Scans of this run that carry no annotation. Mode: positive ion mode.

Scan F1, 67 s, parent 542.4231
- [60.084:38]
- [86.097:40]
- [104.106:199]
- [124.999:68]
- [159.142:48]
- [173.154:61]
- [184.072:1000]
- [230.249:169]
- [295.201:35]
- [327.203:56]
- [469.124:165]
- [524.304:412]
- [524.327:103]
- [525.157:94]
- [525.177:227]
- [525.247:35]
- [525.403:249]
- [542.423:950]

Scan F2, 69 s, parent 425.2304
- [99.046:44]
- [119.084:96]
- [133.066:398]
- [159.117:1000]
- [171.125:229]
- [187.104:120]
- [187.113:947]
- [193.124:244]
- [233.117:402]
- [408.155:443]
- [408.324:89]
- [425.230:271]

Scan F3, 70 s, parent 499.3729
- [59.052:83]
- [59.062:85]
- [145.117:59]
- [463.377:79]
- [482.358:215]
- [490.852:245]
- [499.375:1000]

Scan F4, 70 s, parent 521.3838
- [59.067:24]
- [104.108:16]
- [115.112:66]
- [133.082:53]
- [159.137:126]
- [184.073:42]
- [448.169:65]
- [504.240:1000]
- [504.279:34]
- [521.388:896]

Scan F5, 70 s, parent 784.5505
- [89.067:29]
- [147.116:7]
- [371.209:83]
- [388.237:194]
- [784.549:1000]

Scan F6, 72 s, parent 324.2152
- [115.078:80]
- [149.024:424]
- [181.125:75]
- [201.046:53]
- [205.081:80]
- [205.094:54]
- [279.159:506]
- [289.201:254]
- [324.220:1000]

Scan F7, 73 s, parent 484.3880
- [67.054:41]
- [71.088:34]
- [133.089:132]
- [151.120:41]
- [161.118:34]
- [177.114:44]
- [185.192:36]
- [221.154:59]
- [279.229:33]
- [291.230:45]
- [293.252:34]
- [327.204:245]
- [385.355:39]
- [389.359:118]
- [403.360:145]
- [407.355:54]
- [413.350:81]
- [421.367:107]
- [431.353:383]
- [449.365:365]
- [467.370:1000]
- [484.385:876]

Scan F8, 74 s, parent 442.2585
- [119.086:117]
- [129.054:26]
- [133.065:45]
- [133.104:25]
- [135.080:28]
- [145.100:14]
- [157.101:17]
- [161.093:16]
- [183.116:12]
- [187.115:25]
- [199.116:30]
- [207.103:49]
- [217.116:13]
- [233.121:14]
- [263.126:360]
- [291.120:25]
- [389.319:18]
- [397.200:1000]
- [425.220:19]
- [425.300:14]
- [425.328:28]
- [442.254:281]

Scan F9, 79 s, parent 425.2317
- [85.028:127]
- [85.035:41]
- [99.042:13]
- [105.077:104]
- [107.083:13]
- [119.090:170]
- [133.065:1000]
- [135.082:74]
- [141.090:288]
- [159.119:192]
- [177.124:67]
- [177.139:118]
- [187.109:78]
- [213.124:18]
- [231.103:116]
- [233.115:155]
- [291.144:54]
- [291.158:255]

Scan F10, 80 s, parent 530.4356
- [59.063:159]
- [95.089:80]
- [97.103:81]
- [119.086:72]
- [123.120:55]
- [179.146:88]
- [197.148:139]
- [233.172:202]
- [245.223:233]
- [263.237:264]
- [281.244:1000]
- [282.255:55]
- [299.262:832]
- [317.266:894]
- [459.389:53]
- [470.163:72]
- [477.398:216]
- [495.393:165]
- [495.407:202]
- [513.269:75]
- [513.402:430]
- [530.431:475]

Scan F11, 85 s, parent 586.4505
- [87.046:5]
- [89.066:24]
- [105.110:9]
- [133.088:71]
- [175.136:15]
- [177.110:48]
- [243.234:22]
- [283.173:10]
- [415.255:166]
- [527.238:7]
- [569.407:31]
- [569.427:115]
- [577.909:28]
- [586.447:1000]

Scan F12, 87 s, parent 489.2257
- [59.062:330]
- [59.082:5]
- [105.067:17]
- [119.082:18]
- [120.086:29]
- [133.065:83]
- [134.071:47]
- [151.070:8]
- [177.127:18]
- [209.132:19]
- [231.100:24]
- [232.109:26]
- [233.115:21]
- [249.112:121]
- [250.107:21]
- [250.123:11]
- [369.162:13]
- [416.202:14]
- [416.215:32]
- [426.231:14]
- [472.290:95]
- [489.228:1000]

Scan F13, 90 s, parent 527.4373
- [59.063:235]
- [104.108:49]
- [131.088:10]
- [171.115:18]
- [219.172:45]
- [327.204:38]
- [328.201:13]
- [355.285:13]
- [363.004:13]
- [365.136:18]
- [386.281:121]
- [386.303:14]
- [419.181:24]
- [424.245:14]
- [426.154:14]
- [455.188:25]
- [467.142:17]
- [468.276:87]
- [469.167:10]
- [492.371:45]
- [509.283:88]
- [527.438:1000]

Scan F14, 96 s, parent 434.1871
- [58.067:14]
- [69.033:15]
- [119.080:77]
- [120.088:110]
- [120.098:30]
- [134.036:1000]
- [135.080:71]
- [136.082:71]
- [153.096:57]
- [161.148:23]
- [193.123:51]
- [195.034:26]
- [295.118:16]
- [399.320:73]
- [416.339:75]
- [417.218:333]
- [417.230:156]
- [417.261:37]
- [417.329:56]
- [434.188:728]

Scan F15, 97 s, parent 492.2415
- [59.062:290]
- [89.061:13]
- [100.111:7]
- [177.108:37]
- [195.024:19]
- [195.038:38]
- [199.124:29]
- [223.052:31]
- [251.040:102]
- [251.056:33]
- [307.113:96]
- [363.172:471]
- [384.235:112]
- [419.238:180]
- [447.171:24]
- [475.217:135]
- [475.295:543]
- [492.235:1000]

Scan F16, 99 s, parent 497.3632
- [86.097:36]
- [104.108:190]
- [105.111:51]
- [125.000:55]
- [166.063:18]
- [184.073:1000]
- [185.077:270]
- [258.110:18]
- [313.275:17]
- [314.278:52]
- [420.258:16]
- [479.332:411]
- [495.754:37]

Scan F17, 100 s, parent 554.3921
- [104.107:28]
- [184.073:121]
- [478.328:54]
- [496.339:1000]
- [554.390:107]

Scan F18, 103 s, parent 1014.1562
- [104.107:42]
- [313.272:20]
- [459.248:409]
- [496.334:20]
- [510.349:17]
- [518.319:1000]
- [519.326:123]
- [1010.406:22]
- [1014.157:202]

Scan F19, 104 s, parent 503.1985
- [59.062:485]
- [104.113:110]
- [105.069:68]
- [119.084:131]
- [133.064:28]
- [161.021:61]
- [249.118:266]
- [319.288:43]
- [383.181:94]
- [406.364:533]
- [413.734:195]
- [443.259:266]
- [443.277:443]
- [444.278:1000]
- [486.301:371]
- [486.359:53]

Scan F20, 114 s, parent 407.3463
- [71.088:77]
- [89.063:87]
- [133.081:59]
- [149.019:149]
- [208.029:455]
- [223.065:183]
- [224.061:381]
- [239.146:1000]
- [281.051:205]
- [282.065:51]
- [325.215:955]
- [347.185:342]
- [349.274:114]
- [389.244:181]
- [390.111:684]
- [390.287:121]

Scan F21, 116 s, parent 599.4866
- [59.063:34]
- [195.036:15]
- [219.178:19]
- [237.082:19]
- [319.195:1000]
- [337.205:199]
- [372.235:58]
- [470.221:17]
- [526.296:27]
- [582.200:12]
- [582.452:14]
- [599.493:234]

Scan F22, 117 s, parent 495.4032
- [131.085:73]
- [161.134:101]
- [217.015:23]
- [431.388:99]
- [442.345:300]
- [459.376:238]
- [477.386:168]
- [477.399:198]
- [477.415:104]
- [478.311:69]
- [495.400:1000]

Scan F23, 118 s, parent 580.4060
- [59.065:15]
- [86.095:12]
- [104.108:45]
- [184.073:157]
- [321.207:18]
- [356.219:12]
- [504.342:59]
- [522.353:1000]
- [563.262:12]
- [563.420:25]
- [580.401:349]

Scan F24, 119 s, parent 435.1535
- [71.049:42]
- [116.071:91]
- [117.010:184]
- [129.071:37]
- [135.020:52]
- [143.843:30]
- [147.022:186]
- [159.022:109]
- [165.030:328]
- [183.042:379]
- [198.987:52]
- [215.081:72]
- [229.002:1000]
- [314.999:29]
- [319.196:132]
- [334.169:60]
- [379.098:174]
- [386.202:121]
- [417.152:34]
- [418.212:59]
- [418.229:379]
- [418.357:67]

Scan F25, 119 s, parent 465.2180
- [119.087:112]
- [129.071:44]
- [131.087:71]
- [145.100:36]
- [167.062:42]
- [197.075:143]
- [209.132:39]
- [220.125:410]
- [223.148:92]
- [225.072:87]
- [235.147:1000]
- [237.165:309]
- [259.019:46]
- [281.109:149]
- [299.125:125]
- [313.135:105]
- [331.146:690]
- [409.120:73]
- [430.336:50]
- [433.150:63]
- [448.346:45]
- [465.214:308]

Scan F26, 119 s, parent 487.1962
- [219.054:154]
- [353.113:17]
- [353.128:21]
- [487.198:1000]

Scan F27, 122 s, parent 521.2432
- [184.073:85]
- [185.076:43]
- [195.039:107]
- [213.050:224]
- [259.012:418]
- [314.123:75]
- [401.194:268]
- [409.118:74]
- [447.172:47]
- [448.196:117]
- [461.228:71]
- [462.256:58]
- [465.177:1000]
- [473.267:91]
- [485.394:82]
- [492.346:53]
- [503.303:80]
- [503.416:265]
- [504.252:248]
- [504.345:50]
- [510.356:81]
- [521.249:102]

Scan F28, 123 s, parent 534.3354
- [104.108:33]
- [105.068:8]
- [105.108:8]
- [119.052:8]
- [119.085:74]
- [133.063:11]
- [135.079:7]
- [146.981:8]
- [263.127:36]
- [307.113:12]
- [327.287:9]
- [328.300:7]
- [329.295:11]
- [383.184:23]
- [397.166:15]
- [397.203:9]
- [474.263:51]
- [475.226:40]
- [475.271:235]
- [517.260:263]
- [517.385:6]
- [534.341:1000]

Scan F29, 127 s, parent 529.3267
- [59.061:14]
- [89.058:26]
- [104.109:59]
- [133.091:27]
- [134.093:16]
- [177.113:19]
- [178.120:22]
- [184.074:38]
- [328.205:49]
- [328.225:17]
- [329.194:34]
- [329.217:49]
- [330.203:104]
- [330.216:17]
- [445.219:39]
- [463.197:20]
- [473.115:101]
- [492.264:41]
- [492.347:186]
- [499.786:108]
- [510.351:21]
- [529.329:1000]

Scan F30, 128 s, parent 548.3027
- [59.063:10]
- [104.107:16]
- [119.086:367]
- [133.065:70]
- [135.079:12]
- [184.072:17]
- [235.148:19]
- [237.162:10]
- [243.101:14]
- [263.128:106]
- [307.118:35]
- [397.201:115]
- [411.179:60]
- [489.235:37]
- [530.361:10]
- [531.273:1000]
- [548.303:417]

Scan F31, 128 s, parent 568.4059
- [104.108:41]
- [184.073:132]
- [492.342:59]
- [510.355:1000]
- [533.463:13]
- [568.409:110]

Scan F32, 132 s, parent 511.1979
- [86.097:36]
- [104.108:168]
- [105.111:38]
- [124.999:45]
- [166.063:20]
- [184.073:783]
- [185.076:157]
- [258.112:20]
- [327.290:19]
- [328.291:36]
- [434.271:20]
- [455.135:312]
- [492.343:36]
- [493.346:326]
- [511.195:1000]

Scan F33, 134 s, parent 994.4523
- [321.029:16]
- [377.091:201]
- [433.152:316]
- [489.215:1000]
- [506.243:304]
- [865.301:99]
- [921.360:73]
- [977.423:79]
- [994.448:385]

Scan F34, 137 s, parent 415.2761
- [98.974:16]
- [119.087:53]
- [135.078:12]
- [294.273:24]
- [295.194:1000]
- [296.204:14]
- [303.087:13]
- [313.204:302]
- [331.215:27]
- [355.217:248]
- [373.223:83]

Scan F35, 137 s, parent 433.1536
- [57.075:18]
- [117.012:15]
- [119.086:29]
- [120.090:21]
- [129.010:20]
- [135.081:21]
- [147.020:101]
- [147.112:19]
- [147.123:23]
- [175.013:32]
- [213.162:16]
- [215.141:46]
- [223.052:63]
- [245.001:34]
- [254.978:20]
- [271.204:65]
- [279.117:96]
- [321.028:293]
- [335.179:98]
- [377.091:750]
- [416.217:93]
- [433.153:1000]

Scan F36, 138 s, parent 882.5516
- [119.085:34]
- [120.088:18]
- [151.096:20]
- [195.123:279]
- [308.120:14]
- [333.296:15]
- [334.308:47]
- [350.327:40]
- [351.317:23]
- [377.325:651]
- [394.354:1000]
- [399.217:21]
- [411.200:22]
- [531.272:31]
- [531.293:28]
- [532.277:115]
- [532.302:19]
- [533.259:25]
- [533.282:119]
- [549.300:118]
- [550.281:25]
- [550.313:41]

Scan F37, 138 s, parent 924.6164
- [195.122:240]
- [217.022:21]
- [377.326:491]
- [394.353:1000]
- [531.275:43]
- [531.296:14]
- [548.319:19]
- [924.613:96]

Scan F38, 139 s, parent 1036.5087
- [119.085:40]
- [133.067:15]
- [263.128:23]
- [397.198:85]
- [411.176:30]
- [489.215:17]
- [506.240:12]
- [506.356:16]
- [531.273:1000]
- [547.276:11]
- [548.300:420]
- [1036.514:283]

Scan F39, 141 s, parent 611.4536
- [277.211:18]
- [278.220:19]
- [279.232:59]
- [280.235:85]
- [295.194:952]
- [313.205:362]
- [331.216:35]
- [348.194:17]
- [355.218:108]
- [373.227:25]
- [403.357:19]
- [404.347:24]
- [491.225:48]
- [540.440:20]
- [551.239:17]
- [551.433:1000]
- [558.460:118]
- [569.440:89]
- [576.468:339]
- [593.467:22]
- [594.481:250]
- [611.446:421]

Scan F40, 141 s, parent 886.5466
- [161.115:16]
- [203.156:23]
- [235.145:13]
- [355.280:318]
- [356.288:181]
- [398.341:1000]
- [524.360:66]
- [525.371:38]
- [531.275:42]
- [554.265:48]
- [630.256:21]
- [630.267:51]
- [630.318:10]

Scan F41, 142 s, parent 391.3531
- [59.063:510]
- [59.089:26]
- [71.088:29]
- [95.088:33]
- [135.077:13]
- [149.023:609]
- [167.034:102]
- [195.035:47]
- [196.034:16]
- [279.149:56]
- [287.139:38]
- [328.263:82]
- [391.357:1000]

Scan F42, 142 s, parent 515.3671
- [59.063:17]
- [217.021:33]
- [245.171:12]
- [247.167:107]
- [265.180:324]
- [273.180:193]
- [291.195:51]
- [411.198:45]
- [429.167:31]
- [455.188:47]
- [498.410:33]
- [515.366:1000]

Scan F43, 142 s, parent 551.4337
- [119.086:251]
- [120.091:86]
- [121.095:30]
- [133.063:38]
- [134.069:41]
- [135.077:29]
- [175.059:33]
- [184.075:34]
- [235.141:43]
- [236.146:44]
- [237.162:83]
- [238.165:97]
- [279.122:41]
- [295.191:505]
- [309.135:112]
- [310.146:76]
- [313.204:201]
- [414.192:101]
- [491.226:46]
- [534.287:1000]
- [534.347:67]
- [551.432:685]

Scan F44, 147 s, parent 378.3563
- [256.964:235]
- [279.078:245]
- [279.092:654]
- [311.025:86]
- [361.317:93]
- [378.352:1000]

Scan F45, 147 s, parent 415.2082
- [115.057:24]
- [119.087:309]
- [133.065:25]
- [135.078:32]
- [295.195:285]
- [295.697:28]
- [303.094:43]
- [313.206:128]
- [313.220:19]
- [355.202:31]
- [355.227:62]
- [415.208:1000]

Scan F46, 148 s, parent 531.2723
- [69.034:7]
- [91.055:12]
- [104.065:6]
- [119.086:404]
- [129.053:7]
- [133.064:81]
- [135.075:16]
- [157.098:8]
- [161.025:8]
- [235.136:6]
- [235.153:23]
- [243.100:45]
- [263.128:50]
- [279.120:11]
- [307.113:26]
- [397.201:121]
- [411.180:59]
- [471.319:14]
- [472.283:23]
- [472.306:55]
- [486.226:37]
- [531.272:1000]

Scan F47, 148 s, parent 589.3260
- [59.063:122]
- [531.273:5]
- [546.363:7]
- [547.350:5]
- [572.486:6]
- [587.451:5]
- [589.324:1000]

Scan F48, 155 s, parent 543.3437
- [104.108:88]
- [162.945:12]
- [316.941:13]
- [321.234:16]
- [329.210:29]
- [330.209:38]
- [341.305:62]
- [379.260:11]
- [447.212:14]
- [459.219:27]
- [462.443:15]
- [472.428:20]
- [490.430:16]
- [504.802:19]
- [506.359:119]
- [513.806:74]
- [526.399:9]
- [526.425:28]
- [526.437:12]
- [526.460:12]
- [541.583:14]
- [543.344:1000]

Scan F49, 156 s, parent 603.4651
- [59.065:12]
- [195.031:18]
- [321.209:1000]
- [339.221:213]
- [433.148:11]
- [487.276:20]
- [543.304:21]
- [543.366:12]
- [545.404:12]
- [546.361:36]
- [586.445:12]
- [586.502:18]
- [603.467:868]

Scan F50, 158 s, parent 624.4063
- [59.062:165]
- [104.109:23]
- [125.001:12]
- [162.938:13]
- [184.075:48]
- [185.072:36]
- [203.138:14]
- [219.177:129]
- [245.182:15]
- [293.200:17]
- [504.231:66]
- [506.279:22]
- [525.371:146]
- [562.312:359]
- [563.334:31]
- [564.336:39]
- [580.338:24]
- [589.479:24]
- [594.315:16]
- [607.296:24]
- [607.357:16]
- [624.407:1000]

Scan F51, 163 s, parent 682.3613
- [337.021:5]
- [393.086:8]
- [525.180:23]
- [581.238:102]
- [637.302:213]
- [659.283:5]
- [682.361:1000]

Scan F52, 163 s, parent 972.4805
- [525.176:16]
- [581.239:136]
- [637.303:1000]
- [638.307:11]
- [654.330:246]
- [972.479:194]

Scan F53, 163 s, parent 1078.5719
- [119.085:30]
- [133.065:16]
- [235.154:12]
- [263.126:32]
- [307.112:15]
- [397.206:63]
- [411.181:28]
- [411.200:17]
- [525.158:11]
- [531.272:1000]
- [546.361:12]
- [548.303:160]
- [581.216:14]
- [581.238:18]
- [637.304:108]
- [736.268:14]
- [958.504:27]

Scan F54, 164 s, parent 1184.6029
- [119.086:25]
- [263.128:15]
- [307.119:14]
- [397.202:50]
- [411.180:23]
- [531.273:1000]
- [548.298:111]
- [637.302:50]
- [654.332:15]
- [1184.596:377]

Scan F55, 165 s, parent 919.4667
- [119.084:41]
- [133.062:14]
- [263.126:27]
- [397.196:31]
- [411.180:28]
- [525.173:31]
- [531.274:789]
- [532.283:27]
- [548.298:95]
- [581.243:196]
- [582.234:22]
- [637.301:1000]
- [638.310:158]
- [654.326:211]
- [659.275:11]
- [919.476:43]

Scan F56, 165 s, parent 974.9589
- [393.084:14]
- [525.183:26]
- [581.242:154]
- [582.241:39]
- [583.247:49]
- [584.242:19]
- [585.251:15]
- [637.304:1000]
- [638.304:255]
- [639.312:194]
- [640.310:105]
- [641.319:30]
- [654.326:153]
- [655.340:66]
- [656.337:60]
- [657.344:37]
- [659.283:610]
- [677.299:13]
- [966.441:40]
- [974.958:680]

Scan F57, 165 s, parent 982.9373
- [452.391:28]
- [525.167:30]
- [581.219:23]
- [581.238:39]
- [581.261:57]
- [637.242:16]
- [637.304:1000]
- [638.298:25]
- [654.316:152]
- [654.348:120]
- [659.252:25]
- [659.286:55]
- [675.259:726]
- [675.299:17]
- [683.394:59]
- [982.946:485]

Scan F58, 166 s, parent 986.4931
- [581.237:137]
- [637.304:1000]
- [638.306:72]
- [639.319:26]
- [654.331:251]
- [659.288:68]
- [660.276:44]
- [660.297:34]
- [675.237:21]
- [675.261:25]
- [676.270:19]
- [676.283:11]
- [682.361:828]
- [683.369:15]
- [969.458:16]
- [986.486:283]

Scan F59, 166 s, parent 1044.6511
- [133.085:11]
- [195.122:184]
- [391.341:527]
- [407.060:13]
- [408.310:33]
- [408.367:1000]
- [531.257:24]
- [637.292:29]
- [637.318:27]
- [654.332:28]
- [659.261:12]
- [659.287:13]
- [675.249:14]
- [974.926:65]
- [975.922:15]
- [975.959:16]
- [984.513:68]
- [984.550:11]
- [1044.647:162]

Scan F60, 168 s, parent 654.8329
- [337.024:60]
- [393.086:56]
- [469.116:34]
- [525.180:182]
- [581.242:658]
- [582.245:49]
- [637.303:1000]
- [638.310:151]

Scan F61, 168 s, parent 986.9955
- [337.015:79]
- [398.327:37]
- [469.109:24]
- [525.178:156]
- [525.219:24]
- [581.243:338]
- [582.255:61]
- [637.304:1000]
- [638.269:28]
- [638.307:468]
- [639.315:75]
- [654.333:217]
- [655.332:71]
- [656.343:27]
- [659.268:92]
- [660.249:20]
- [675.253:62]
- [682.302:21]
- [682.361:852]
- [683.365:344]
- [684.372:48]
- [987.000:345]

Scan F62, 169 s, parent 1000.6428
- [89.060:11]
- [133.083:11]
- [151.096:395]
- [347.314:503]
- [364.341:1000]
- [637.304:56]
- [654.330:19]
- [682.365:18]
- [940.357:18]
- [1000.636:365]

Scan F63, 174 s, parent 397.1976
- [91.058:27]
- [113.064:36]
- [117.075:24]
- [119.085:843]
- [133.063:128]
- [135.080:66]
- [149.022:159]
- [150.028:37]
- [155.083:28]
- [157.101:94]
- [198.951:24]
- [199.111:69]
- [207.102:41]
- [249.073:27]
- [256.961:78]
- [262.158:27]
- [263.129:128]
- [277.013:78]
- [292.986:29]
- [295.040:61]
- [380.211:316]
- [397.201:1000]

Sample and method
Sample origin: Homo sapiens
Study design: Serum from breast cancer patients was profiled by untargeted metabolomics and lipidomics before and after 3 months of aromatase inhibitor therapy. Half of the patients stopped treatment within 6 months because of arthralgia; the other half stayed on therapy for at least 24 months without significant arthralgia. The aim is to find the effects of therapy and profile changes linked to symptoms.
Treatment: before aromatase inhibitor therapy
Material: serum
Time: baseline
Clinical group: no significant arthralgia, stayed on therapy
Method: positive mode
Title: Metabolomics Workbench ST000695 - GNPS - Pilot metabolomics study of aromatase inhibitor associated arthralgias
